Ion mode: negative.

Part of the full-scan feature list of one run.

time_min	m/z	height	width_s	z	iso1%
5.52	622.719	7.4e4	7	-	-
5.52	602.736	6.9e4	7	-	-
5.52	686.699	6.5e4	7	-	-
5.52	808.618	6.4e4	8	-	-
5.52	180.931	5.1e4	7	-	-
5.52	958.568	3.2e4	9	-	-
5.52	538.757	2.1e4	7	-	-
5.55	232.902	3.7e4	11	-	-
5.59	330.879	1.9e4	12	-	-
5.65	243.039	4.2e4	6	-	-
5.70	312.094	6.8e4	6	-	-
5.70	539.139	3.5e4	8	-	-
5.73	244.023	6.0e4	6	-	-
5.73	578.163	5.5e4	5	-	-
5.73	601.139	4.8e4	12	-	-
5.73	317.055	3.8e4	11	-	-
5.73	672.997	3.6e4	6	-	-
5.73	194.947	3.5e4	18	-	-
5.73	469.029	1.9e4	6	-	-
5.75	326.109	1.6e5	8	-	-
5.75	964.270	5.5e4	6	-	-
5.75	245.043	2.3e4	14	-	-
5.77	488.162	3.1e5	6	1	19
5.77	375.115	4.8e4	9	-	-
5.77	474.147	4.4e4	9	-	-
5.77	808.219	4.3e4	9	-	-
5.77	146.363	3.6e4	14	-	-
5.77	1038.309	3.0e4	5	-	-
5.77	880.182	2.9e4	17	-	-
5.79	377.085	1.9e6	11	1	12
5.79	439.086	1.8e6	14	1	13
5.79	830.279	1.4e5	8	-	-
5.79	799.213	9.4e4	14	-	-
5.79	188.543	9.3e4	10	-	-
5.79	219.543	8.9e4	14	-	-
5.79	195.051	5.9e4	8	-	-
5.79	537.168	4.5e4	7	-	-
5.79	737.212	3.3e4	16	-	-
5.79	899.266	2.0e4	7	-	-
5.81	781.201	3.0e6	10	1	27
5.81	719.202	1.8e6	9	1	28
5.81	1123.319	7.8e5	7	1	36
5.81	1061.319	2.9e5	7	1	46
5.81	341.109	1.5e5	14	-	-
5.81	390.602	1.3e5	10	2	30
5.81	729.230	1.0e5	9	1	26
5.81	961.266	8.2e4	10	1	44
5.81	359.602	8.0e4	7	-	-
5.81	260.404	5.4e4	9	-	-
5.81	683.226	4.7e4	6	-	-
5.81	239.737	3.0e4	6	-	-
5.81	189.542	2.5e4	13	-	-
5.83	557.149	4.7e5	13	1	21
5.83	951.306	6.3e4	9	-	-
5.83	800.238	5.6e4	10	-	-
5.83	802.236	4.1e4	10	-	-
5.83	1197.252	3.4e4	10	-	-
5.83	795.131	3.4e4	10	-	-
5.83	561.660	2.8e4	5	-	-
5.83	278.575	2.2e4	9	-	-
5.85	215.033	1.7e6	14	1	6
5.85	609.189	2.7e5	10	1	19
5.85	879.180	1.1e5	19	-	-
5.85	793.134	5.0e4	11	-	-
5.85	1259.253	4.4e4	13	-	-
5.85	1123.817	2.5e4	7	-	-
5.85	309.575	2.5e4	14	-	-
5.87	395.096	1.0e6	16	1	13
5.87	619.149	5.4e5	17	1	22
5.87	855.136	6.7e4	14	-	-
5.87	107.517	4.9e4	14	-	-
5.87	197.548	4.7e4	16	-	-
5.89	267.072	1.5e5	12	-	-
5.89	638.184	2.9e4	15	-	-
5.89	857.132	2.6e4	15	-	-
5.91	277.033	6.2e5	20	1	6
5.91	447.136	1.4e5	9	-	-
5.91	917.136	1.4e5	17	1	28
5.91	405.125	8.2e4	14	-	-
5.91	637.160	5.3e4	16	-	-
5.91	567.178	4.6e4	13	-	-
5.91	901.162	3.4e4	12	-	-
5.91	688.173	3.2e4	7	-	-
5.91	526.119	2.8e4	6	-	-
5.91	575.159	2.3e4	8	-	-
5.91	559.045	2.1e4	15	-	-
5.91	458.120	1.9e4	15	-	-
5.94	457.096	4.5e5	19	1	12
5.94	225.062	3.6e5	19	1	9
5.94	387.114	2.2e5	19	1	15
5.94	575.019	7.9e4	14	-	-
5.94	179.056	7.4e4	18	-	-
5.94	707.167	3.8e4	13	-	-
5.94	365.049	3.0e4	9	-	-
5.94	345.104	2.9e4	9	-	-
5.94	621.155	2.8e4	16	-	-
5.94	138.517	2.7e4	7	-	-
5.94	228.549	2.4e4	8	-	-
5.94	359.119	2.2e4	10	-	-
5.96	537.063	2.0e5	14	1	13
5.96	223.046	1.3e5	9	-	-
5.96	755.083	6.1e4	11	1	32
5.96	717.127	2.6e4	12	-	-
5.96	513.019	2.4e4	13	-	-
5.96	528.166	2.3e4	9	-	-
5.96	431.105	2.2e4	10	-	-
5.96	194.947	2.0e4	12	-	-
5.99	375.010	7.8e4	12	-	-
5.99	593.030	5.9e4	10	1	19
5.99	269.051	3.8e4	16	-	-
5.99	693.083	3.7e4	15	-	-
5.99	635.041	3.2e4	10	-	-
5.99	672.997	3.2e4	9	-	-
5.99	399.026	2.9e4	15	-	-
5.99	985.291	2.3e4	10	-	-
5.99	517.164	2.0e4	6	-	-
5.99	823.238	2.0e4	10	-	-
6.01	531.029	3.6e4	12	-	-
6.01	412.966	2.3e4	7	-	-
6.01	258.982	2.2e4	9	-	-
6.01	260.980	2.1e4	7	-	-
6.04	315.093	6.8e4	9	-	-
6.04	741.151	4.6e4	10	-	-
6.04	477.146	2.3e4	7	-	-
6.04	350.966	2.1e4	12	-	-
6.06	371.120	2.7e5	9	1	13
6.06	191.056	1.2e5	9	-	-
6.06	643.174	1.1e5	13	1	25
6.06	533.173	4.7e4	7	-	-
6.06	289.033	2.6e4	6	-	-
6.06	674.112	2.5e4	7	-	-
6.06	594.145	2.2e4	4	-	-
6.08	352.081	4.4e4	4	-	-
6.08	532.145	4.2e4	6	1	15
6.08	576.134	3.6e4	6	-	-
6.08	383.120	3.3e4	6	-	-
6.08	709.124	2.8e4	6	-	-
6.08	514.134	2.6e4	8	-	-
6.08	414.081	2.4e4	6	-	-
6.11	611.146	1.1e5	8	1	18
6.11	415.110	2.1e4	8	-	-
6.13	389.131	4.6e4	8	-	-
6.13	597.132	4.2e4	10	-	-
6.13	435.078	3.5e4	10	-	-
6.13	349.100	2.4e4	7	-	-
6.13	551.184	1.8e4	8	-	-
6.16	351.058	1.2e5	8	-	-
6.16	413.058	9.5e4	8	-	-
6.16	373.077	9.2e4	10	1	10
6.16	209.067	6.9e4	8	-	-
6.16	571.103	5.7e4	5	-	-
6.16	535.131	5.7e4	8	1	18
6.16	193.013	5.3e4	8	-	-
6.16	255.014	4.9e4	8	-	-
6.16	509.102	4.8e4	7	-	-
6.16	367.111	4.3e4	7	-	-
6.16	353.055	3.5e4	7	-	-
6.16	337.100	3.2e4	10	-	-
6.16	499.154	2.1e4	8	-	-
6.16	755.177	2.0e4	8	-	-
6.16	801.219	1.8e4	7	-	-
6.19	315.081	4.9e4	7	-	-
6.19	259.023	3.5e4	16	-	-
6.19	157.037	2.4e4	8	-	-
6.25	337.078	4.2e4	8	-	-
6.25	683.167	3.8e4	8	1	26
6.27	378.098	5.0e4	8	1	19
6.32	322.035	5.0e4	8	1	10
6.35	644.127	4.9e4	6	1	16
6.35	479.128	3.5e4	8	-	-
6.37	643.174	1.0e6	8	1	25
6.37	321.083	5.8e5	8	1	12
6.37	501.147	2.6e5	9	1	19
6.37	663.201	1.9e5	9	1	24
6.37	741.152	1.4e5	6	1	23
6.37	419.060	1.3e5	9	1	10
6.37	545.137	1.3e5	9	1	16
6.37	965.267	1.2e5	6	1	40
6.37	681.131	1.2e5	8	1	28
6.37	665.157	9.3e4	8	1	25
6.37	357.060	6.5e4	9	1	13
6.37	303.072	6.1e4	8	-	-
6.37	1003.223	6.0e4	6	-	-
6.37	694.162	5.3e4	6	-	-
6.37	985.293	4.3e4	6	-	-
6.37	321.588	4.1e4	8	-	-
6.37	372.071	4.1e4	9	-	-
6.37	779.108	4.0e4	6	1	30
6.37	367.089	3.2e4	9	-	-
6.37	987.249	3.1e4	6	-	-
6.37	160.542	2.8e4	8	2	16
6.37	861.195	2.7e4	4	-	-
6.37	801.219	2.5e4	6	-	-
6.37	499.131	2.5e4	6	-	-
6.37	585.109	2.5e4	9	-	-
6.37	541.053	2.4e4	8	-	-
6.37	717.108	2.2e4	8	-	-
6.37	763.134	2.2e4	8	-	-
6.37	670.195	2.2e4	8	-	-
6.37	761.179	2.2e4	9	-	-
6.37	214.393	1.9e4	8	-	-
6.37	471.136	1.9e4	6	-	-
6.40	425.095	5.3e4	6	-	-
6.40	527.127	3.0e4	8	-	-
6.40	283.067	2.7e4	8	-	-
6.40	411.079	2.5e4	8	-	-
6.40	217.036	2.2e4	8	-	-
6.40	405.045	2.0e4	8	-	-
6.45	513.111	2.0e5	7	-	-
6.45	611.088	2.4e4	5	-	-
6.54	575.073	1.0e5	10	1	23
6.54	391.032	5.8e4	5	-	-
6.57	191.019	1.4e6	10	1	6
6.57	383.046	1.2e6	10	1	12
6.57	191.524	6.0e4	8	-	-
6.57	767.099	4.9e4	7	-	-
6.57	656.124	3.9e4	6	-	-
6.57	948.174	3.7e4	7	-	-
6.57	913.356	2.9e4	5	-	-
6.57	127.683	2.1e4	8	-	-
6.60	812.157	3.1e4	10	-	-
6.60	1004.185	1.9e4	10	-	-
6.62	613.013	3.5e4	11	-	-
6.62	627.984	2.6e4	7	1	30
6.65	613.031	3.4e5	11	1	19
6.65	597.055	2.1e5	11	1	24
6.65	636.987	7.4e4	11	1	35
6.65	805.056	7.2e4	10	1	31
6.65	444.968	6.2e4	11	-	-
6.65	481.023	5.1e4	17	-	-
6.65	635.988	5.0e4	10	-	-
6.65	789.083	3.4e4	10	-	-
6.65	446.966	2.7e4	15	-	-
6.65	829.014	2.5e4	13	-	-
6.65	640.983	2.4e4	15	-	-
6.65	1019.065	2.3e4	7	-	-
6.65	288.997	2.2e4	23	-	-
6.65	569.172	2.1e4	8	-	-
6.68	421.002	2.0e5	15	1	14
6.68	405.029	1.9e5	15	1	12
6.68	533.136	5.4e4	22	-	-
6.68	827.038	3.6e4	11	-	-
6.68	843.012	3.1e4	8	-	-
6.68	711.007	3.0e4	10	-	-
6.68	811.065	2.7e4	8	1	22
6.71	635.012	6.3e4	13	1	23
6.71	650.987	4.6e4	13	1	21
6.71	619.038	2.6e4	13	-	-
6.76	362.997	5.5e4	26	1	12
6.81	347.023	5.2e4	31	1	11
6.90	475.131	2.2e4	33	-	-
7.66	460.996	2.6e4	53	-	-
7.71	445.022	2.0e4	51	-	-
7.74	304.992	3.9e4	81	-	-
7.78	439.005	1.9e4	45	1	14
7.89	289.018	5.4e4	68	1	9
7.89	747.413	2.0e4	84	1	39
8.18	361.039	3.1e4	20	1	11
8.30	433.061	2.0e4	26	1	13
8.34	205.036	2.2e4	38	1	8
8.67	659.397	2.3e4	51	1	34
8.67	875.330	2.2e4	49	-	-
8.71	1145.694	1.9e4	54	1	68
9.04	383.046	1.3e6	7	-	-
9.04	191.019	1.2e6	7	-	-
9.04	948.174	4.1e4	5	-	-
9.04	756.146	3.4e4	5	-	-
9.04	877.209	2.3e4	5	-	-
9.04	611.145	2.2e4	7	-	-
9.09	597.056	2.6e5	8	1	21
9.09	636.988	7.3e4	10	1	47
9.09	635.988	6.5e4	10	-	-
9.09	789.083	5.6e4	7	1	24
9.09	613.016	4.1e4	10	1	21
9.09	805.052	2.6e4	8	1	26
9.09	829.013	2.4e4	8	-	-
9.09	443.961	2.4e4	14	-	-
9.09	1021.350	2.3e4	14	1	48
9.09	640.983	2.3e4	8	-	-
9.12	405.029	2.2e5	10	1	13
9.12	613.033	8.1e4	8	1	22
9.12	444.968	7.7e4	10	1	13
9.12	421.003	7.0e4	10	-	-
9.12	619.038	4.0e4	9	1	17
9.12	811.065	3.7e4	7	1	25
9.12	658.979	2.2e4	9	-	-
9.12	827.036	2.2e4	7	-	-
9.15	635.013	2.9e4	9	1	18
9.21	419.045	4.2e4	14	1	13
9.31	205.036	3.1e4	29	1	7
9.31	433.061	2.3e4	25	1	15
9.63	317.050	2.6e4	15	1	11
10.58	433.060	1.6e5	13	1	15
10.58	411.079	6.1e4	13	1	14
10.58	205.035	5.7e4	27	1	7
10.58	449.034	3.7e4	16	1	12
10.58	661.087	3.1e4	13	1	21
10.58	473.001	3.1e4	13	1	16
10.58	639.104	3.0e4	11	1	23
12.80	293.124	2.7e4	14	1	13
13.83	529.304	7.0e4	14	1	29
15.70	291.135	2.5e4	17	1	15
16.70	443.193	1.1e5	14	1	22
16.96	407.173	2.5e4	14	1	24
16.96	271.070	2.0e4	23	1	12
17.07	321.146	2.3e4	15	1	19
17.96	325.093	2.9e4	74	1	16
18.01	371.099	2.8e4	91	1	17
18.74	395.193	2.0e4	16	1	18
18.91	817.207	5.3e4	10	1	37
18.91	771.201	4.5e4	12	1	35
19.20	353.088	8.8e4	77	-	-
19.23	545.063	5.1e4	19	1	25
19.23	309.119	2.0e4	21	1	14
19.25	325.093	2.1e5	16	1	17
19.25	651.194	1.8e5	12	1	33
19.25	371.099	1.8e5	19	1	16
19.25	673.177	7.5e4	12	1	30
19.25	679.189	7.3e4	16	1	34
19.25	393.081	6.7e4	19	1	18
19.25	674.204	3.4e4	16	1	33
19.25	977.298	2.4e4	9	1	45
19.25	677.231	2.2e4	12	1	37
19.25	701.172	2.2e4	16	1	36
19.25	589.215	1.9e4	12	1	32
19.28	351.130	3.3e4	18	1	14
19.49	387.167	2.6e4	32	1	19
19.52	447.151	3.9e4	16	1	19
20.54	353.088	4.8e5	13	1	17
20.54	707.184	2.1e5	11	1	34
20.54	421.076	8.8e4	13	1	19
20.54	729.167	6.8e4	11	1	36
20.54	375.070	5.3e4	13	1	15
20.54	191.056	5.1e4	13	1	7
20.54	573.058	4.0e4	17	1	25
20.54	399.094	3.1e4	13	1	17
20.54	702.199	2.9e4	17	1	34
20.54	595.041	2.7e4	17	1	22
20.54	176.544	2.3e4	13	2	18
21.83	499.181	2.0e4	18	1	20
21.87	431.193	1.5e5	18	1	21
22.18	351.130	6.1e4	20	1	15
22.22	355.104	3.7e4	20	1	16
22.30	353.088	5.7e4	15	1	18
22.38	385.115	2.1e4	18	1	18
23.00	491.142	2.8e4	17	1	21
23.73	1145.693	3.5e4	1059	1	71
23.92	439.183	2.1e4	17	1	18
25.09	377.182	9.3e4	19	1	17
25.32	741.189	6.1e5	46	1	34
25.36	370.596	2.7e4	46	2	34
25.36	809.180	2.3e4	49	1	36
25.39	855.186	4.2e4	44	1	35
25.39	693.353	3.6e4	42	1	38
25.39	218.962	2.7e4	400	-	-
25.66	218.962	2.3e4	17	-	-
26.09	741.189	5.1e6	11	1	34
26.09	855.186	3.1e5	11	1	36
26.09	370.596	2.2e5	11	2	34
26.09	809.180	1.5e5	13	1	34
26.09	777.169	1.2e5	11	1	34
26.09	961.164	1.2e5	11	1	40
26.09	247.066	1.2e5	11	3	28
26.09	1090.306	4.0e4	11	1	46
26.09	871.152	3.0e4	11	1	27
26.09	849.119	2.8e4	11	1	36
26.09	1112.294	2.6e4	9	2	91
26.09	917.158	2.3e4	11	1	33
26.09	823.118	2.3e4	11	1	35
26.09	803.115	2.2e4	11	1	32
26.09	1029.153	2.1e4	11	1	30
26.09	923.175	2.0e4	11	1	35
26.09	821.119	2.0e4	13	1	42
26.12	741.157	7.8e4	13	-	-
26.18	471.188	8.5e4	17	1	23
26.18	1314.604	3.0e4	11	1	64
26.18	539.176	2.3e4	13	1	19
26.35	693.351	2.0e5	14	1	41
26.80	348.103	3.0e4	1041	1	17
27.23	218.962	2.2e4	18	-	-
27.55	725.196	9.4e4	43	1	35
27.79	655.154	4.3e4	42	1	31
27.86	611.153	6.9e4	44	1	16
27.86	645.125	2.1e4	41	1	29
27.89	203.051	2.1e4	43	3	26
28.22	725.195	1.0e6	13	1	35
28.22	771.201	3.7e5	11	1	36
28.22	839.191	8.0e4	11	1	36
28.22	945.168	5.4e4	11	1	42
28.22	362.599	4.6e4	13	2	36
28.22	761.174	4.4e4	11	1	34
28.22	793.185	4.3e4	11	1	32
28.22	241.734	2.2e4	13	3	30
28.28	597.184	2.6e4	14	1	27
28.53	713.112	2.3e4	23	1	21
28.53	708.065	1.9e4	21	-	-
28.55	785.112	5.4e4	21	1	37
28.55	897.106	3.4e4	23	-	-
28.55	361.572	2.4e4	19	2	25
28.55	699.180	2.3e4	17	-	-
